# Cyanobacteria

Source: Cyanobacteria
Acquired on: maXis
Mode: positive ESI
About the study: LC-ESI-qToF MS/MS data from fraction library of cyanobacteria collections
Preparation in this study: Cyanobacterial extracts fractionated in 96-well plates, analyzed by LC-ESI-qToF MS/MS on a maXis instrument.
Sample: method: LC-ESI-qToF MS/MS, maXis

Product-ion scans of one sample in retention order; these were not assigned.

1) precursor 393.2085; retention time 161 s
mass;Abund
149.0246;10
177.1414;5
201.1621;5
239.2579;5
311.0331;5
331.0612;6
336.0263;5
354.2382;5
391.2175;5
393.2088;100

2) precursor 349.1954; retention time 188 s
mass;Abund
161.0957;13
189.1297;14
207.0991;30
287.1711;13
295.1677;19
315.1500;12
331.1866;12
333.2146;15
347.1819;41
349.1971;100

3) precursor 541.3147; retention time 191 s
mass;Abund
129.0698;9
267.0792;8
332.0572;8
358.1628;10
433.2854;8
448.0163;8
448.3049;8
478.3303;13
498.9839;8
541.3168;100

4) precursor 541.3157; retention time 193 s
mass;Abund
191.1390;3
195.0496;3
323.1489;3
326.2151;3
433.2937;13
447.3036;6
448.3009;7
463.2972;4
477.3156;13
541.3150;100

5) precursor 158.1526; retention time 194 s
mass;Abund
53.9297;2
97.9936;2
98.9751;3
102.0914;16
114.0993;2
120.0511;2
124.0172;2
128.0748;3
134.9835;2
158.1536;100

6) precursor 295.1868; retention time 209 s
mass;Abund
135.0782;6
160.1326;12
161.1314;5
263.1606;12
275.2052;13
277.1770;34
278.1789;6
293.2094;9
293.2472;12
295.1879;100

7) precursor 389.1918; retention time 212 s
mass;Abund
191.0660;69
192.0716;25
199.0717;39
205.0830;26
231.0990;60
245.1134;48
325.1428;31
343.1515;100
355.1815;28
389.1922;35

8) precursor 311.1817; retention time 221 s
mass;Abund
137.0212;6
138.0265;5
221.1496;31
222.1573;6
261.1475;8
263.1590;10
279.1589;12
293.1769;5
309.1376;7
311.1825;100

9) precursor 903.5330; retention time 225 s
mass;Abund
140.9845;25
233.1205;20
237.1141;15
277.1116;16
295.1250;22
327.1488;12
357.1626;13
615.3387;100
616.3464;41
617.3571;24

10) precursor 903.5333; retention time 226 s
mass;Abund
140.9860;25
154.9991;16
158.9938;10
235.1040;10
277.1107;32
279.1284;11
293.1496;11
615.3447;100
616.3453;33
617.3551;10

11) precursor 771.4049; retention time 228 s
mass;Abund
286.1150;3
345.1685;3
372.0512;3
405.0968;3
415.2096;3
437.1931;100
438.1952;37
439.1955;11
440.1900;4

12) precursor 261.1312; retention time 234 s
mass;Abund
48.0679;8
118.8570;8
125.9732;6
163.0551;6
200.0686;6
205.0852;9
230.0619;6
243.1434;6
259.0759;11
261.1315;100

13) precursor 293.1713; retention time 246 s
mass;Abund
110.0687;3
140.1073;5
160.1320;9
165.8137;3
248.0524;3
261.1438;5
263.2037;4
273.2211;5
291.1873;5
293.1713;100

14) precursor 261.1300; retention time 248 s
mass;Abund
147.1183;8
152.0596;9
174.9680;8
179.1389;7
197.1234;7
213.0908;8
228.9295;7
235.1718;7
259.2814;12
261.1320;100

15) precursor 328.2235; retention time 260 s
mass;Abund
119.0870;6
169.1009;6
185.1303;7
188.1083;6
267.2089;22
268.2156;9
270.0641;6
285.0667;7
285.2785;10
328.2251;100

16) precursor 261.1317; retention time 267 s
mass;Abund
162.9710;12
189.0983;8
191.1200;10
213.1633;8
219.0926;8
259.0741;10
259.1098;9
259.1958;7
259.2937;9
261.1307;100

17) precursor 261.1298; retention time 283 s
mass;Abund
101.9512;5
107.9676;5
132.0260;7
158.1140;5
177.9446;5
226.9250;6
259.0947;7
259.1165;12
259.2853;5
261.1306;100

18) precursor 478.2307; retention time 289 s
mass;Abund
121.1002;3
229.0774;3
371.1575;3
377.9984;3
386.4692;3
395.4691;3
401.2265;5
442.0096;3
476.2163;6
478.2346;100

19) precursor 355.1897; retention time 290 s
mass;Abund
149.0663;4
224.9573;4
226.9588;4
283.2823;4
298.1512;4
300.1684;4
300.7825;3
325.1830;25
326.1935;10
355.1908;100

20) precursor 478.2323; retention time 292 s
mass;Abund
478.2346;100

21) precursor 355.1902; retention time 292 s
mass;Abund
58.0574;5
145.0186;4
159.9718;4
173.1381;5
189.1800;5
195.0584;6
217.9675;5
325.1803;25
326.1876;9
355.1904;100

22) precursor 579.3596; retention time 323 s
mass;Abund
235.1384;11
279.1920;14
301.1762;100
320.2582;11
321.1290;27
321.1957;15
323.0674;11
562.3381;24
577.3354;12
579.3643;67

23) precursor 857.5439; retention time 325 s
mass;Abund
301.1753;100
302.1763;12
574.3478;4
579.3625;6
857.5477;28

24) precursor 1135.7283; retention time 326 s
mass;Abund
301.1751;96
302.1810;18
574.3503;12
579.3608;100
580.3607;45
852.5414;10
857.5466;32
858.5468;37
1130.7195;11
1135.7244;51

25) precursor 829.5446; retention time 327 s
mass;Abund
301.1750;37
302.1752;3
573.3442;100
574.3461;38
575.3503;8
576.3537;3
579.3595;21

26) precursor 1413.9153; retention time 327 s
mass;Abund
301.1696;14
579.3635;59
580.3618;33
580.4673;16
851.5207;10
857.5486;100
858.5473;48
859.5522;24
1130.7064;10
1413.9337;28

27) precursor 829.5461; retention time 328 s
mass;Abund
301.1742;29
571.3453;3
572.3199;4
573.3420;100
574.3483;29
575.3477;6
577.3416;6
579.3593;21
829.5486;3

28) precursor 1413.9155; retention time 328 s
mass;Abund
301.1787;18
579.3591;100
580.3605;35
851.5383;16
852.5448;13
857.5461;100
858.5505;43
859.5536;25
1130.6941;18
1413.9204;26

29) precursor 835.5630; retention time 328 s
mass;Abund
301.1753;100
302.1770;21
575.3498;3
577.3327;3
579.3617;71
580.3620;22
581.3686;9

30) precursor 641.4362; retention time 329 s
mass;Abund
278.2863;8
279.1923;100
280.1962;42
301.1710;23
325.2163;17
326.2216;12
385.2294;8
551.3467;9
563.6775;9
573.3439;14

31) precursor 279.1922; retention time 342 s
mass;Abund
109.0977;10
120.0836;9
135.1174;10
149.1308;9
173.1272;11
209.1202;8
209.1518;7
243.2048;7
277.2156;23
279.1913;100

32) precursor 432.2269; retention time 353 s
mass;Abund
163.0749;4
226.9510;11
274.9027;4
301.1680;6
353.2866;5
371.2331;4
388.9054;5
395.0715;7
429.2692;4
432.2255;100

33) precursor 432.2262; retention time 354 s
mass;Abund
158.9663;3
159.0542;2
286.0453;2
357.1809;2
372.8690;2
397.0651;2
398.0759;2
418.2565;2
421.8092;2
432.2285;100

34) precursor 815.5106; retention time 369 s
mass;Abund
263.1132;8
353.1712;8
540.8906;7
578.8365;7
739.8680;7
741.2166;9
749.5001;8
751.8967;8
811.5467;7
815.5089;100

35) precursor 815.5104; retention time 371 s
mass;Abund
69.0140;10
243.9508;9
325.1707;8
560.5347;9
564.8687;8
716.2569;8
736.7756;8
747.4619;8
791.0435;9
815.5096;100

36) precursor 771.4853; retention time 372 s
mass;Abund
142.0620;3
256.9711;3
265.1808;4
269.9632;4
287.1443;3
362.9712;4
404.1526;5
678.7731;3
765.9235;3
771.4882;100

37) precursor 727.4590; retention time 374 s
mass;Abund
133.0965;3
148.0833;3
226.9489;3
240.0993;4
273.1278;3
507.8315;3
579.8340;3
621.5929;3
686.8127;3
727.4605;100

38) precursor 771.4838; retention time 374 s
mass;Abund
114.9813;9
123.9420;9
194.9973;9
271.1513;8
377.1670;9
576.0255;8
700.7622;9
710.5747;8
767.5188;10
771.4871;100

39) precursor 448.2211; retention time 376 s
mass;Abund
152.9492;11
162.0525;9
339.1930;13
368.9745;10
370.3981;11
389.7228;13
410.1755;11
420.2328;11
421.0205;10
448.2240;100

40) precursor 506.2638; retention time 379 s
mass;Abund
132.9884;11
164.1061;26
166.0897;10
193.1062;10
266.9170;10
268.9727;9
421.2207;13
434.2541;10
485.4163;10
506.2645;100

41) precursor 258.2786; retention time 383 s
mass;Abund
107.0864;4
161.0480;5
189.1651;10
194.0502;4
197.9826;5
207.1706;6
222.1266;5
225.0938;5
256.2665;6
258.2809;100

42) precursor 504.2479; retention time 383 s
mass;Abund
141.0763;13
169.0790;11
197.9902;13
308.2028;11
408.2464;14
444.2287;13
485.3456;14
485.3915;15
501.3015;13
504.2474;100

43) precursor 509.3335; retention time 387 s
mass;Abund
111.0444;5
153.0526;5
173.0768;6
421.2152;5
457.8179;5
506.2458;27
506.3009;5
507.2531;12
507.3290;100
509.3330;12

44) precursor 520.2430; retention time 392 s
mass;Abund
159.0845;1
189.0541;1
197.0817;1
338.9004;1
385.1830;1
419.2508;1
453.8159;1
503.3206;1
514.9108;1
520.2444;100

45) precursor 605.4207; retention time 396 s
mass;Abund
258.8723;7
332.2400;14
334.2329;15
362.9286;8
392.1665;8
398.9232;7
401.9288;7
602.5427;16
603.5469;15
605.4216;100

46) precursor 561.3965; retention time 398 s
mass;Abund
226.9510;11
235.1046;7
277.2146;8
288.9151;7
293.1723;11
319.0801;7
535.1663;8
540.8010;8
541.8168;8
561.3972;100

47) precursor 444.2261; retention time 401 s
mass;Abund
288.9201;3
344.8726;2
351.1956;2
361.3154;3
373.1997;3
400.9892;2
407.2385;3
441.2695;6
441.7658;7
444.2273;100

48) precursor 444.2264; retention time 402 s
mass;Abund
204.0598;1
315.1811;2
408.2545;2
409.2394;1
410.2299;1
441.2627;2
441.2959;2
441.7668;3
442.2661;2
444.2271;100

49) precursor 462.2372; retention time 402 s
mass;Abund
129.0509;8
183.0651;6
227.2130;6
253.2891;7
272.8739;7
323.0346;7
337.1529;8
338.1570;11
460.1946;11
462.2385;100

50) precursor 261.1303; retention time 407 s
mass;Abund
132.0789;5
148.1243;6
169.0121;5
188.0702;6
192.9367;6
201.0352;7
259.0772;8
259.1160;6
259.2799;31
261.1301;100

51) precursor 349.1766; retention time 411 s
mass;Abund
191.9243;5
201.0802;5
201.1676;6
209.0226;5
218.1729;5
236.1616;6
259.1286;6
302.1329;5
326.1329;6
349.1779;100

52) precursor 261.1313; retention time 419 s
mass;Abund
192.9376;3
194.9998;5
240.0403;4
241.1826;3
245.0647;3
245.9972;4
259.0791;6
259.1638;3
259.2808;16
261.1293;100

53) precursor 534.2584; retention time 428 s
mass;Abund
158.9587;4
226.9486;4
327.0681;4
329.1734;5
398.8854;5
455.3174;4
479.2793;5
531.3489;8
531.3841;11
534.2591;100

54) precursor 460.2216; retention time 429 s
mass;Abund
155.0270;17
157.0231;4
204.0187;3
242.9105;4
279.1927;7
293.9011;3
356.1268;3
414.2177;4
435.8630;3
460.2217;100

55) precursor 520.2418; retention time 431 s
mass;Abund
128.9524;6
192.1200;8
217.1246;7
276.1087;8
295.1817;6
440.4911;7
480.9798;7
485.7941;7
517.3797;9
520.2449;100

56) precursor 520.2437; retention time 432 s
mass;Abund
164.0755;3
226.9487;5
233.1853;3
355.2192;3
393.9885;3
433.2520;3
498.4989;3
517.3096;3
518.3680;5
520.2406;100

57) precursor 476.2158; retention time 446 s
mass;Abund
158.0871;8
177.1179;8
246.0602;8
270.9735;8
451.1196;7
468.7037;8
473.2472;8
473.4133;8
474.3719;13
476.2162;100

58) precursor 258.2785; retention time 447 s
mass;Abund
111.1194;6
124.1214;7
127.1418;7
139.1096;6
151.1145;7
187.0533;6
189.1621;7
192.9431;6
241.1888;6
258.2787;100

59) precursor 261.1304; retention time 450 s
mass;Abund
115.0793;6
178.9656;8
186.9443;6
220.9330;6
237.8620;7
259.0769;9
259.1363;9
259.1764;5
259.2830;34
261.1295;100

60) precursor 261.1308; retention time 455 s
mass;Abund
129.9875;5
219.1119;7
231.0697;5
232.1419;5
258.2769;5
259.0746;5
259.1144;6
259.1513;6
259.2852;20
261.1317;100

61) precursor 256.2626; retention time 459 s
mass;Abund
102.0921;3
116.1029;3
165.1645;3
172.1130;3
186.1861;3
207.1714;4
211.1199;3
226.1676;4
254.1899;3
256.2642;100

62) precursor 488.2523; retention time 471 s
mass;Abund
226.9498;16
288.9240;10
350.8976;11
452.3110;9
460.2481;11
478.8390;9
485.2956;21
485.7954;18
486.2862;20
488.2505;100

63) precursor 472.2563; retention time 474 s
mass;Abund
121.0870;11
140.1397;8
159.0818;7
177.1626;8
224.9062;7
436.2874;24
439.2477;8
470.2640;10
470.2970;9
472.2562;100

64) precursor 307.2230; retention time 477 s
mass;Abund
149.0486;6
199.0254;7
243.9135;5
252.1568;6
256.0209;5
258.8982;6
305.1564;68
305.2373;5
305.2964;5
307.2239;100

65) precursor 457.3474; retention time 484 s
mass;Abund
195.0610;8
283.9353;8
407.9094;8
413.2690;8
420.2410;7
454.7776;8
455.2295;9
455.2755;17
455.4066;8
457.3502;100

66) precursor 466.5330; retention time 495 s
mass;Abund
265.9626;7
306.8777;4
327.9445;4
330.9134;4
450.3126;4
463.2792;12
463.7842;16
464.2969;4
464.3145;9
466.5349;100

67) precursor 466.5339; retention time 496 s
mass;Abund
226.9403;5
300.0919;5
334.2118;6
392.0051;5
398.9034;6
423.2902;5
431.3415;6
463.7821;9
464.7642;6
466.5342;100

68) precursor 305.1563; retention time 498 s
mass;Abund
76.8830;6
117.0517;6
154.0872;6
185.0928;8
198.1582;7
247.0365;7
249.1816;6
303.0954;6
303.1452;10
305.1560;100

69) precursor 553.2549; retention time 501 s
mass;Abund
90.9780;3
129.9933;3
158.9639;3
238.1787;3
294.9326;3
482.2604;5
489.3008;3
549.8569;3
551.3572;17
553.2562;100

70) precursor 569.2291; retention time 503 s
mass;Abund
226.9497;18
353.2610;6
362.9272;20
363.9315;6
415.2579;5
430.9171;13
502.1239;6
543.7829;6
567.1694;7
569.2292;100

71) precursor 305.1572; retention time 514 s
mass;Abund
149.0320;4
155.1854;6
192.9189;6
201.0837;6
215.1300;5
287.1446;6
303.1040;5
303.1498;15
303.1879;6
305.1584;100

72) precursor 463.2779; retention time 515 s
mass;Abund
173.0730;37
214.1153;33
215.9599;36
242.2788;100
242.3005;39
298.0725;37
327.9444;38
365.3073;39
382.3298;50
419.1660;44

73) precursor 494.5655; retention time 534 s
mass;Abund
220.9526;5
226.9480;7
253.1848;5
269.3025;5
336.9060;6
406.4716;5
455.3175;5
492.5724;6
492.8065;6
494.5658;100

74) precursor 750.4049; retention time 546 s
mass;Abund
226.9500;13
229.0947;10
387.0551;10
388.2346;9
547.2731;9
578.5054;15
709.3755;100
710.3826;83
711.3786;74
712.3788;28

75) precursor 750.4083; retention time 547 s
mass;Abund
226.9518;7
577.5224;5
694.3350;5
695.3534;7
709.3800;100
710.3830;31
711.3774;34
712.3809;16
747.4721;5
750.4149;6

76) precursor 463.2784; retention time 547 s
mass;Abund
129.9875;73
199.0928;75
221.1317;100
291.2290;80
292.2556;87
297.1550;78
351.3749;72
395.1721;80
427.3417;72
437.8308;70

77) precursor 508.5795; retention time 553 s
mass;Abund
226.9467;7
245.1057;5
256.3015;5
297.2343;9
301.1726;6
303.2658;7
378.0760;5
417.2362;5
506.8007;5
508.5831;100

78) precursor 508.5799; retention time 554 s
mass;Abund
257.2995;5
270.3227;6
301.1689;6
306.8973;5
449.8054;8
450.8274;6
463.8597;6
505.4748;5
506.7989;7
508.5838;100

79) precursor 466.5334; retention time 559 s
mass;Abund
216.9285;2
242.2886;2
243.2954;2
265.9645;2
400.7941;3
448.8519;2
463.2760;6
463.7789;5
464.2861;4
466.5352;100

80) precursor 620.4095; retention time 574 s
mass;Abund
131.0762;14
223.1271;12
226.9523;21
234.1954;14
364.0622;13
549.9107;13
617.3960;13
617.9271;18
618.4296;38
620.4067;100

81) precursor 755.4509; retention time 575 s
mass;Abund
483.8945;14
491.1584;12
684.4332;12
690.4655;12
695.3587;13
710.3828;61
711.3828;100
712.3799;77
713.3847;44
755.4496;15

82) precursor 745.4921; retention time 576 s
mass;Abund
129.0543;9
252.8751;9
295.0180;10
312.3086;8
470.9548;10
608.8857;9
653.3071;9
693.3461;20
709.3782;100
710.3802;9

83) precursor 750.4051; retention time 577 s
mass;Abund
226.9471;5
684.4545;3
694.3505;4
695.3500;4
709.3821;100
710.3840;61
711.3794;50
712.3830;27
713.3875;7

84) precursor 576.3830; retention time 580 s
mass;Abund
166.0838;9
226.9575;6
306.8902;9
363.2127;7
366.2611;7
573.3378;6
573.9075;14
574.3657;10
574.4033;6
576.3813;100

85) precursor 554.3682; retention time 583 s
mass;Abund
265.9578;12
352.7007;10
352.9026;16
543.8819;20
551.3581;31
551.8396;19
551.9029;15
552.3622;29
552.5674;11
554.3700;100

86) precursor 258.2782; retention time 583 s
mass;Abund
144.0926;21
150.1320;20
197.9208;18
207.1683;37
225.1871;22
239.1412;18
256.2692;27
258.2807;100

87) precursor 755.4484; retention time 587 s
mass;Abund
184.0768;9
362.9217;8
513.8817;9
696.3358;8
710.3799;49
711.3797;100
712.3860;47
713.3820;28
753.4815;12
755.4551;12

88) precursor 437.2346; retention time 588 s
mass;Abund
232.1298;7
238.9380;7
252.8812;7
253.1471;6
301.1749;7
320.8624;11
321.8609;8
435.2213;9
435.2734;6
437.2360;100

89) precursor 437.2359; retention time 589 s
mass;Abund
156.0737;7
157.0499;8
184.8847;8
197.1568;9
235.9017;7
252.8717;9
399.3248;9
434.2155;10
435.2439;9
437.2337;100

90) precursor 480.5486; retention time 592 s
mass;Abund
242.2906;5
261.1254;5
270.3161;5
297.1481;5
313.1674;5
356.1513;6
411.1681;5
461.3084;7
478.7832;5
480.5495;100

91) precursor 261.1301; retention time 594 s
mass;Abund
111.0795;3
138.9876;3
190.1227;2
235.8926;3
257.1018;11
259.0779;3
259.1170;9
259.1566;3
259.2820;5
261.1306;100

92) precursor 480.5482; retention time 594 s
mass;Abund
158.9663;8
159.9666;6
242.2768;6
305.1607;7
362.8151;5
376.2163;5
441.3327;9
463.1181;5
478.1691;6
480.5495;100

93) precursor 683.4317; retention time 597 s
mass;Abund
158.9583;8
207.0442;8
227.1975;9
273.1595;9
460.4308;9
613.3281;9
614.3453;16
679.5113;8
680.3987;10
683.4310;100

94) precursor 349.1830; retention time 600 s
mass;Abund
347.1280;6
347.2523;8
349.1826;100

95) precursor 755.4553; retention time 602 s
mass;Abund
132.9906;8
226.9549;12
242.8543;8
265.9625;8
710.3832;37
711.3781;100
712.3813;46
713.3874;24
752.5029;10
755.4523;12

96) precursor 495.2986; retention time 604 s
mass;Abund
226.9506;6
362.9263;2
425.2769;1
430.9087;1
492.2957;1
492.5469;2
492.7939;1
493.2287;2
493.5560;2
495.2974;100

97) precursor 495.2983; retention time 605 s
mass;Abund
158.9622;2
226.9533;9
242.2854;2
288.9195;1
362.9276;3
393.7664;1
492.5505;2
493.3168;1
493.5504;2
495.2995;100

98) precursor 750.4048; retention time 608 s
mass;Abund
158.9603;4
226.9514;4
693.3518;7
694.3519;5
696.3478;3
709.3827;100
710.3845;53
711.3801;47
712.3815;19
746.8445;4

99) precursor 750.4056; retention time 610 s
mass;Abund
632.4174;4
693.3102;4
693.3516;5
709.3817;100
710.3842;40
711.3810;50
712.3839;20
713.3867;5
746.8434;5
750.4000;5

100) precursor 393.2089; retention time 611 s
mass;Abund
129.9875;5
149.0195;14
149.0414;5
158.9607;8
184.8907;4
226.9525;6
283.1781;5
291.1576;5
391.1468;7
393.2083;100

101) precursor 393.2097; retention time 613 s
mass;Abund
149.0222;7
226.9702;6
227.1981;7
239.9261;7
254.9898;7
350.9007;5
374.2151;6
391.1707;5
391.3155;7
393.2075;100

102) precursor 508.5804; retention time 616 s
mass;Abund
226.9532;3
256.2914;2
270.3106;1
306.8918;2
386.3669;1
405.1566;1
439.2419;1
446.9097;1
506.5602;2
508.5808;100

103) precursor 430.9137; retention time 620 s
mass;Abund
92.0307;6
158.9620;11
226.9519;100
252.8813;8
415.2575;12
416.2612;7
428.2847;14
429.1594;7
429.2394;7
429.3165;18

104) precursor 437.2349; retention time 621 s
mass;Abund
184.9172;8
245.1115;6
252.8766;13
253.8821;6
320.8637;10
321.8608;7
395.2073;7
402.7525;6
434.2107;6
437.2372;100

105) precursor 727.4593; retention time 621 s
mass;Abund
158.9622;14
250.8909;11
252.9030;9
262.8712;9
320.8586;15
359.3281;9
685.4509;16
725.3702;11
725.4420;14
727.4611;100

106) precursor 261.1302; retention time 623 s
mass;Abund
105.8641;3
118.0008;4
173.0768;3
194.0662;4
194.8822;4
203.1135;4
259.0345;4
259.1168;11
259.2744;7
261.1280;100

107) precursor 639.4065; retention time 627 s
mass;Abund
75.0961;8
158.9670;10
352.9051;9
467.3928;9
526.8414;8
553.3115;8
558.5700;8
569.3118;12
635.3864;8
639.4089;100

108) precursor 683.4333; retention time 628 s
mass;Abund
132.9882;8
158.9610;8
200.9556;8
226.9504;13
265.9614;13
276.9500;9
340.3723;11
364.9517;8
430.9191;8
683.4313;100

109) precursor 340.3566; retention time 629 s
mass;Abund
191.1359;89
221.8099;95
239.2047;82
240.2926;89
271.0492;84
294.1870;85
295.2292;100
327.2758;93
338.2784;84
338.3390;89

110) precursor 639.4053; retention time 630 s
mass;Abund
128.9836;73
159.0022;70
215.1899;96
283.3309;86
315.0137;66
328.0405;65
432.0163;91
569.4520;88
636.6002;88
637.4971;100

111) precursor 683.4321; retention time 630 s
mass;Abund
186.1250;73
227.0072;100
313.2568;73
363.0011;73
397.6887;74
613.4834;84
642.1466;80
643.0649;83
664.2242;77
680.6844;91

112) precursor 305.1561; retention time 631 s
mass;Abund
126.8510;63
215.1573;43
275.7859;41
291.1826;41
295.8139;53
303.2485;100
303.2888;79

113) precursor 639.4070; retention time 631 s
mass;Abund
159.0431;38
185.1989;41
214.8683;41
227.0570;100
243.1550;40
302.3343;47
375.4060;38
402.1403;46
555.0121;42
569.5909;63

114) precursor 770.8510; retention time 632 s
mass;Abund
159.0411;39
199.0721;16
227.0609;100
266.0850;19
363.1017;47
429.0763;14
431.1191;46
499.1407;32
567.1587;21
703.2061;15

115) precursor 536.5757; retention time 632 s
mass;Abund
123.1586;61
130.0496;68
159.0406;77
266.0914;94
363.3772;61
402.1323;86
413.4444;61
453.9949;82
533.5886;68
534.8508;100

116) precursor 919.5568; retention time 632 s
mass;Abund
227.0590;100
477.4973;52
491.4890;72
504.4725;54
505.4990;48
518.4869;67
563.5317;67
564.5189;66
605.5621;57
622.5773;84

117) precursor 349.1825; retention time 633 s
mass;Abund
98.1059;44
188.2182;45
213.1094;43
284.9622;51
286.0757;52
301.1931;43
313.7097;100
346.3270;44
347.2650;38
347.3503;63

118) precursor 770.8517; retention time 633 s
mass;Abund
159.0383;10
227.0626;100
363.1087;13
431.1227;26
489.9287;12
499.1391;23
500.1335;18
567.1613;19
635.1805;14
766.8649;12
